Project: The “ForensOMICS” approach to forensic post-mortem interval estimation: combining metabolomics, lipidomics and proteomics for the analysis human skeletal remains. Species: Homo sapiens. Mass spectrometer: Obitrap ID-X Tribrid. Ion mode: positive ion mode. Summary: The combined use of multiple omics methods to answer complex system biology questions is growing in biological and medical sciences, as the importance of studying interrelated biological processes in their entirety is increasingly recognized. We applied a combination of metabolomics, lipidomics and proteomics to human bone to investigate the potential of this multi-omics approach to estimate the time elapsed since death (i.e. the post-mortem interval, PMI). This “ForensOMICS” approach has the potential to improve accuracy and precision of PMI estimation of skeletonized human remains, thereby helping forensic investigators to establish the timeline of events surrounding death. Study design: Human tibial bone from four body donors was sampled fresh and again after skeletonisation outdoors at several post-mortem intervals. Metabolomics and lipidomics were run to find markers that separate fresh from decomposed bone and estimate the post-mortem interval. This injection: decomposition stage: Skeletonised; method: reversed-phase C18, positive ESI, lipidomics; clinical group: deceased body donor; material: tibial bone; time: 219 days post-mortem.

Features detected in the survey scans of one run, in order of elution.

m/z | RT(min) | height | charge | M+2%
1003.0859 | 3.27 | 2.5e5 | 2 | -
411.3275 | 3.27 | 9.5e5 | 1 | 17
432.3489 | 3.27 | 9.2e5 | 1 | -
612.5060 | 3.27 | 6.5e5 | 1 | -
577.5318 | 3.27 | 6.2e5 | 1 | -
838.5690 | 3.27 | 3.1e5 | - | -
674.4969 | 3.27 | 2.4e5 | - | -
511.4636 | 3.27 | 1.9e5 | - | -
391.3437 | 3.27 | 1.9e5 | - | -
668.5339 | 3.28 | 8.4e5 | - | -
989.6136 | 3.28 | 4.9e5 | 1 | -
1011.5965 | 3.28 | 3.2e5 | - | -
673.4929 | 3.30 | 4.1e5 | - | -
1034.6712 | 3.31 | 4.5e5 | 1 | -
528.9090 | 3.31 | 2.6e5 | - | -
476.4270 | 3.31 | 2.6e5 | - | -
563.4331 | 3.31 | 2.3e5 | - | -
399.3276 | 3.31 | 2.1e5 | - | -
1012.5992 | 3.31 | 2.1e5 | - | -
383.3441 | 3.31 | 2.0e5 | - | -
519.7129 | 3.31 | 1.8e5 | - | -
669.5372 | 3.32 | 3.8e5 | - | -
564.0732 | 3.32 | 1.9e5 | - | -
495.4693 | 3.33 | 7.2e5 | 1 | -
490.4274 | 3.33 | 5.3e5 | 1 | -
541.4179 | 3.33 | 3.3e5 | - | -
487.3628 | 3.33 | 2.6e5 | - | -
1142.6824 | 3.34 | 3.7e5 | 1 | -
582.5471 | 3.35 | 6.6e5 | 1 | -
568.4799 | 3.35 | 5.0e5 | - | -
605.4254 | 3.35 | 2.4e5 | - | -
965.7199 | 3.35 | 2.1e5 | - | -
602.4752 | 3.35 | 2.0e5 | - | -
528.4076 | 3.36 | 9.9e5 | - | -
506.8959 | 3.38 | 1.8e5 | - | -
561.5288 | 3.39 | 2.3e5 | - | -
982.0809 | 3.39 | 1.8e5 | 2 | -
678.5264 | 3.40 | 7.4e5 | 1 | -
425.3127 | 3.40 | 1.9e5 | - | -
509.4846 | 3.42 | 3.9e5 | - | -
